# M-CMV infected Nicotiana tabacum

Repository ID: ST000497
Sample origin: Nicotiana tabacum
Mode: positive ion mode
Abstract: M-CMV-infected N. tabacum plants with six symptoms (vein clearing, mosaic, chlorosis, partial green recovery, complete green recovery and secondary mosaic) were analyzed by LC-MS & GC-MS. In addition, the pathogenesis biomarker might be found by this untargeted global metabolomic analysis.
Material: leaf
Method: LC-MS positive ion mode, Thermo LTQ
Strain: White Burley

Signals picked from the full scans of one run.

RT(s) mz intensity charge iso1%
303 251.2 2.8e4 - -
303 998.1 2.4e4 1 53
303 851.5 2.3e4 - -
303 588.3 2.3e4 - -
303 808.9 2.2e4 1 73
303 237.2 2.0e4 - -
303 859.7 1.9e4 - -
303 802.7 1.9e4 - -
303 691.5 1.8e4 - -
303 955.8 1.7e4 - -
303 656.4 1.7e4 - -
303 829.5 1.7e4 - -
303 772.9 1.6e4 - -
303 385.4 1.6e4 - -
303 464.2 5.1e4 - -
303 313.1 4.6e4 - -
303 360.3 4.4e4 - -
303 546.3 4.4e4 - -
303 991.6 4.1e4 - -
303 841.9 3.4e4 - -
303 907.7 3.4e4 - -
303 365.4 3.3e4 - -
303 969.9 3.1e4 1 78
303 240.2 2.8e4 - -
303 819.7 2.7e4 - -
303 493.8 2.6e4 - -
303 469.5 2.2e4 - -
303 566.8 2.2e4 - -
303 466.4 2.1e4 - -
303 830.7 2.1e4 - -
303 582.5 1.9e4 - -
303 697.6 1.9e4 - -
303 646.6 1.9e4 - -
303 336.4 1.8e4 - -
303 621.2 1.8e4 - -
303 811.9 1.7e4 - -
303 924.0 1.6e4 - -
304 813.6 7.8e4 1 59
304 407.4 7.5e4 - -
304 402.2 5.9e4 1 37
